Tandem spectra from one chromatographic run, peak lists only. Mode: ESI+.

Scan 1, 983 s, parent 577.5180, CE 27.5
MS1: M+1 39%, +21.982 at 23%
peaks = [(75.1061,16),(91.9487,27),(91.9544,29),(104.0241,16),(104.1126,14),(187.9586,16),(577.5150,100)]

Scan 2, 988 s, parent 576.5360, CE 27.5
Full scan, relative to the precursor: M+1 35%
peaks = [(91.9480,57),(91.9536,100),(93.1297,28),(238.1282,34),(238.2023,37),(336.1774,36),(340.9321,33),(541.4169,34)]

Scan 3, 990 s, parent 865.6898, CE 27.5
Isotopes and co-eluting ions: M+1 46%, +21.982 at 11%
peaks = [(91.9485,52),(91.9544,40),(146.9837,20),(184.0740,42),(239.1517,22),(266.8456,19),(319.2283,20),(585.4520,22),(841.9401,24),(865.6932,100)]

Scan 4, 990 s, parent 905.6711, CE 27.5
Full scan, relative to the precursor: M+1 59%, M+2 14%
peaks = [(86.0967,20),(91.9488,27),(91.9551,18),(146.9823,22),(184.0740,73),(185.0785,9),(187.0446,9),(473.4757,10),(654.6188,100),(778.6161,57)]

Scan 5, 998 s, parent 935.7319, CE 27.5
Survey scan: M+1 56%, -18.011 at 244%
peaks = [(91.9536,39),(120.8353,11),(185.0303,11),(214.7626,10),(241.7713,10),(244.0333,10),(247.1125,12),(249.9134,11),(335.2185,17),(409.8964,11),(508.7861,12),(724.6847,12),(935.7274,100)]

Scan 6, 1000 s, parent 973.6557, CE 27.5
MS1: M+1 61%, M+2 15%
peaks = [(86.0966,26),(91.9515,17),(146.9821,14),(614.6234,5),(654.5110,5),(654.6182,100),(778.4732,4),(778.6112,72),(837.6857,19)]

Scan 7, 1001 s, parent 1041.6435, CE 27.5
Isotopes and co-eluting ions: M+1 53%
peaks = [(86.0967,19),(91.9507,22),(142.8772,4),(146.9822,10),(203.9520,4),(654.6180,88),(778.4741,5),(778.6109,100),(837.6830,39)]

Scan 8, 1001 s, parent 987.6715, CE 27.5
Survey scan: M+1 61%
peaks = [(86.0966,14),(91.9480,19),(91.9536,30),(106.9380,12),(123.9668,11),(207.9844,13),(336.6787,11),(517.5875,11),(520.0838,12),(524.1399,11),(654.6182,100),(729.0686,12),(778.6128,59),(837.6724,20),(912.8833,12)]

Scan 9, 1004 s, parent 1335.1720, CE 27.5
peaks = [(113.0419,27),(175.0366,34),(188.0221,27),(335.0274,26),(376.6958,29),(645.5986,59),(654.6151,100),(685.8629,31),(714.5699,39),(778.6068,57)]

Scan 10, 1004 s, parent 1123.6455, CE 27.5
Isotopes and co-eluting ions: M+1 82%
peaks = [(86.0967,25),(91.9528,49),(255.0893,12),(464.5581,11),(577.7878,11),(654.6180,100),(707.0516,13),(778.6144,72),(837.6746,36),(1092.1644,13)]

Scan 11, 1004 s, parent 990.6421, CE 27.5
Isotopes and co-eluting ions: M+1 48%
peaks = [(86.0974,20),(91.9530,78),(139.9759,16),(412.2770,20),(654.6188,100),(778.6165,92),(837.6866,20),(854.5957,42)]

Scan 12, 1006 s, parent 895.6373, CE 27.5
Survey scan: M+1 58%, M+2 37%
peaks = [(86.0969,24),(91.9520,23),(123.9949,6),(146.9830,13),(164.1418,7),(184.0741,13),(237.1976,7),(332.7069,6),(389.7969,7),(654.6189,100),(703.9826,7),(778.6094,82),(837.6780,25)]

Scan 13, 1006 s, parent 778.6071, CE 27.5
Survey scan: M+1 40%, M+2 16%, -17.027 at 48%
peaks = [(91.9480,21),(91.9542,21),(146.9822,26),(184.0737,20),(195.9529,8),(603.9810,9),(654.6184,100),(778.6089,10)]

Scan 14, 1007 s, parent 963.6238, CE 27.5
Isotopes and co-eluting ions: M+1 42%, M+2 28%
peaks = [(85.9345,12),(86.0969,19),(91.9507,60),(121.8795,12),(127.0606,12),(146.9819,22),(160.8400,12),(184.0740,24),(283.7974,12),(294.3592,12),(479.9200,13),(598.0012,13),(654.6187,100),(778.6118,75)]

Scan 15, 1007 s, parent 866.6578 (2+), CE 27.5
peaks = [(127.3791,6),(131.5864,7),(145.2167,7),(146.9823,69),(155.8987,8),(172.6016,8),(184.0735,49),(397.3895,12),(531.0828,13),(661.6189,45),(683.5967,100),(807.5869,48),(1255.2498,15)]

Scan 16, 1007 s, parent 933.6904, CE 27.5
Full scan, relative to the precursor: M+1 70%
peaks = [(68.9223,26),(91.9538,100),(123.8891,26),(387.3731,33),(447.7188,34),(758.7232,31),(772.2448,28)]

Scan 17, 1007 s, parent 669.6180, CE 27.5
peaks = [(57.0703,81),(71.0858,81),(85.1012,54),(91.9481,100),(91.9538,78),(122.0367,45),(126.0746,47),(130.0270,44),(249.0960,56)]

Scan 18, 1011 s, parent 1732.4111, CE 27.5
peaks = [(124.8021,5),(134.8787,6),(145.5474,6),(146.9821,8),(166.3410,6),(167.5401,6),(187.5311,7),(284.2646,9),(301.2428,8),(451.3731,9),(460.6329,10),(654.6191,95),(778.6094,100),(837.6843,27),(1704.3009,14)]

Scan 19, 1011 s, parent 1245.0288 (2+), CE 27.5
peaks = [(265.2319,4),(286.2871,5),(335.1572,5),(423.8111,5),(654.6199,91),(655.6238,22),(753.7531,6),(778.6116,100),(779.6176,32),(837.6841,86),(838.6900,20),(1188.0874,8),(1225.5948,6),(1804.6362,6),(1910.0487,7)]

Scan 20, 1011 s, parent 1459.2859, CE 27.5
peaks = [(183.1957,16),(230.7694,16),(297.3285,15),(654.6161,100),(655.6255,86),(769.2634,16),(778.6150,74),(778.7275,17),(779.6096,56),(837.6830,23)]

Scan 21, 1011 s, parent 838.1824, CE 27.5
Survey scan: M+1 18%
peaks = [(86.0967,41),(91.9517,16),(146.9822,35),(654.6177,100),(655.6210,38),(778.6117,30),(779.6152,14)]

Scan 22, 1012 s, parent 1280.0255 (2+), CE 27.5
peaks = [(353.3987,12),(360.1324,13),(654.6146,74),(655.6271,34),(778.6168,100),(779.6108,44),(789.3786,15),(801.2502,14),(837.6829,71),(838.6842,47),(1721.2460,14),(2240.5518,19),(2554.5203,17)]

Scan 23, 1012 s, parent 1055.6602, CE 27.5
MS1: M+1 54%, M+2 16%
peaks = [(91.9506,37),(160.0344,12),(394.9131,12),(533.2648,14),(634.8972,15),(654.6188,88),(695.2300,13),(705.8907,13),(714.4182,14),(778.6097,100),(837.6730,39),(970.7864,15)]

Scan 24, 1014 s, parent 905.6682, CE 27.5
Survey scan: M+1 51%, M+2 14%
peaks = [(86.0966,30),(146.9823,16),(184.0739,11),(654.6182,100),(778.6115,70),(837.6819,17)]

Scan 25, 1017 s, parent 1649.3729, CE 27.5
peaks = [(125.0191,8),(137.7365,9),(145.6852,10),(192.1889,10),(212.1915,12),(219.6359,11),(238.7164,12),(305.4460,13),(398.5065,15),(428.5604,12),(654.6143,100),(655.6226,44),(778.6142,76),(779.6140,45),(835.6882,24),(837.6851,31),(838.6903,20),(1050.9117,16)]

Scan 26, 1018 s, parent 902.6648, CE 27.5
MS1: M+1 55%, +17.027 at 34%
peaks = [(91.9501,27),(91.9550,11),(117.9288,10),(138.9087,10),(252.2526,12),(418.1271,11),(834.6850,100)]

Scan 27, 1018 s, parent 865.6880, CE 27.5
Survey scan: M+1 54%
peaks = [(91.9502,84),(184.0743,24),(251.8159,20),(293.8624,22),(598.7018,24),(646.3585,20),(865.6973,100)]

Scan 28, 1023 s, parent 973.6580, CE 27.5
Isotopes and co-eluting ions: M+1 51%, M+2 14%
peaks = [(86.0969,20),(91.9494,31),(146.9825,13),(290.2642,9),(337.2538,9),(342.8995,8),(456.8050,9),(510.9578,10),(517.1078,10),(654.6182,100),(669.3174,10),(778.6107,60),(822.6409,9),(837.6727,12)]

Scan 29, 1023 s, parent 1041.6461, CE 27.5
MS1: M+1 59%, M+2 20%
peaks = [(86.0966,24),(91.9522,41),(112.0356,12),(618.3419,14),(654.6185,100),(778.6082,80),(837.6774,50),(933.6363,15)]

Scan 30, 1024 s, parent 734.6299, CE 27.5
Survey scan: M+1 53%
peaks = [(71.0860,72),(78.9290,37),(95.0861,58),(112.1156,39),(135.1183,40),(184.0741,100),(215.2018,41),(435.3488,80),(437.3687,60),(499.0556,38)]

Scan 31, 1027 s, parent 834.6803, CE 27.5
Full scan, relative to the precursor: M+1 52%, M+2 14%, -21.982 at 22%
peaks = [(91.9475,3),(91.9537,5),(176.2121,2),(184.0745,3),(211.1662,1),(307.8191,2),(585.9332,2),(834.6823,100)]

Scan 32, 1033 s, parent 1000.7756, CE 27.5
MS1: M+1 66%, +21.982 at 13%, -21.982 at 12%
peaks = [(71.0858,88),(91.9486,100),(179.9564,41),(194.9299,41),(258.0166,43),(330.9122,44),(503.4294,42),(558.1631,46),(618.6120,57),(641.5884,97)]

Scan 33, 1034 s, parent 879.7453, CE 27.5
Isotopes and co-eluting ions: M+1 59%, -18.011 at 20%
peaks = [(81.0702,13),(91.9483,23),(91.9542,31),(125.0971,19),(165.9731,12),(184.0743,100),(543.4691,16),(599.5009,14),(609.1699,15),(796.3991,16)]

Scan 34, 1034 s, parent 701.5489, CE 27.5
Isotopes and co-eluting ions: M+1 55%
peaks = [(78.9957,12),(82.0734,10),(82.9645,11),(91.9486,33),(91.9548,23),(187.8111,14),(248.8776,13),(324.8846,16),(333.2050,100),(345.9911,14),(465.8394,14),(701.5494,39)]

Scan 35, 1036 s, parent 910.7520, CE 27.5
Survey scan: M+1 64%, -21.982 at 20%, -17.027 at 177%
peaks = [(91.9504,100),(115.9106,23),(191.9364,20),(239.8266,23),(277.2163,27)]

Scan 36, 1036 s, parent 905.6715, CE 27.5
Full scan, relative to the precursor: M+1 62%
peaks = [(86.0968,33),(91.9522,35),(100.0252,11),(184.0745,19),(198.2278,11),(326.3236,12),(508.7449,12),(591.1583,14),(654.6194,100),(778.6116,84),(837.6800,23),(853.6146,12),(897.9247,14)]

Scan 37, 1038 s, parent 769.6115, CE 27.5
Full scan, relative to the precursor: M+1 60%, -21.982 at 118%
peaks = [(91.9533,29),(109.1015,8),(178.9893,7),(182.8421,8),(270.8230,8),(416.3379,8),(564.7037,11),(769.6112,100)]

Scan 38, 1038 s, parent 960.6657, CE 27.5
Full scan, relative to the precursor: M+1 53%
peaks = [(71.0736,17),(86.0967,33),(91.9510,92),(146.9821,100),(326.4034,17),(433.7768,20),(467.1579,20),(687.6270,30),(709.4212,26),(709.6158,96),(808.2599,27),(833.6006,63),(892.6721,43)]

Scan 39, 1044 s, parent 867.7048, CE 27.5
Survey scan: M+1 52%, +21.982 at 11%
peaks = [(63.8940,24),(78.0632,16),(91.9476,31),(91.9538,62),(184.0737,100),(627.7211,19),(867.7089,83)]

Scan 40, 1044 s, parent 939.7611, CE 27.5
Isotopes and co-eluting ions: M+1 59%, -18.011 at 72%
peaks = [(65.9912,9),(72.9571,12),(91.9505,38),(111.8593,11),(182.8073,12),(343.9261,13),(528.5369,13),(608.8124,12),(657.5104,16),(939.7694,100)]

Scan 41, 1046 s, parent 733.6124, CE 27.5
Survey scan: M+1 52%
peaks = [(56.0215,21),(57.0704,33),(89.1199,20),(91.9514,100),(92.9714,21),(153.8236,24),(309.1864,26),(733.6089,65)]

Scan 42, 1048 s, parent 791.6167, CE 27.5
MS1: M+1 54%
peaks = [(91.9486,29),(91.9546,17),(184.0741,26),(275.0521,11),(286.3347,12),(353.8183,14),(392.4643,13),(489.3921,21),(511.3756,43),(599.5037,16),(621.4847,21),(676.3890,14),(711.5453,14),(791.6181,100)]

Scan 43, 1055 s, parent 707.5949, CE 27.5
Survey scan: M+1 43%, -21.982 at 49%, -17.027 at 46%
peaks = [(91.8866,10),(91.9479,14),(91.9532,36),(416.0068,14),(618.4682,13),(707.6002,100)]

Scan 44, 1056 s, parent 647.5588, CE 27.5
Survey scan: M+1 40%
peaks = [(60.0517,6),(66.9943,7),(91.9515,29),(465.1231,9),(511.2886,9),(564.5300,9),(647.5591,100)]

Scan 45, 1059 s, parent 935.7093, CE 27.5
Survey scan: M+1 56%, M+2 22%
peaks = [(77.9411,38),(91.9484,83),(91.9543,100),(115.8905,38),(187.1592,37),(282.7957,42),(935.7181,64)]

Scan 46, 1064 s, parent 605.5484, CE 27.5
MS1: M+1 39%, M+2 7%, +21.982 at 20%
peaks = [(91.9532,28),(201.0344,9),(428.0530,10),(535.8491,8),(605.5457,100)]

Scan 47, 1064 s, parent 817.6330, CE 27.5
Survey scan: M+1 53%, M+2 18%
peaks = [(66.9608,6),(67.9561,5),(77.1097,5),(91.9521,24),(184.0739,100),(185.0768,12),(413.2228,7),(817.6330,22)]

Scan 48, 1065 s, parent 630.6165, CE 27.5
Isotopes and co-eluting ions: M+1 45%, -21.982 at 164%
peaks = [(74.0893,5),(84.1119,7),(91.9487,20),(91.9549,15),(181.0948,7),(186.8103,7),(287.2743,7),(323.2262,8),(518.2628,12),(630.6199,100)]

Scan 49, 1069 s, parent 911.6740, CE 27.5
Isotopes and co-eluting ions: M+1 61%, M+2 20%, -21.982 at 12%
peaks = [(91.9519,93),(121.9414,20),(289.1795,100),(294.1392,20),(501.1024,23),(550.3061,25),(631.4391,22),(637.3207,24),(911.6682,59)]

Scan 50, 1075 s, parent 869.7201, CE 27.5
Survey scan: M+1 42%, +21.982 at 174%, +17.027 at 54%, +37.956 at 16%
peaks = [(91.9495,100),(91.9547,54),(179.1442,91),(277.2162,65),(842.6678,47),(869.7154,94)]

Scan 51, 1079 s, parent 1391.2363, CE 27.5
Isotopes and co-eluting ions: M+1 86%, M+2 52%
peaks = [(461.8027,6),(627.8389,6),(672.6298,100),(741.6029,62),(940.2918,8)]

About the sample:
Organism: Mus musculus
Acquired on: Thermo Q Exactive Orbitrap
Material: blood plasma
Treatment: vehicle
Medium: high-fat diet
Run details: diet: HFD; sample source: Plasma; chromatography: Reversed phase; Thermo Acclaim C30 (150 x 2.1mm,3um)
Study: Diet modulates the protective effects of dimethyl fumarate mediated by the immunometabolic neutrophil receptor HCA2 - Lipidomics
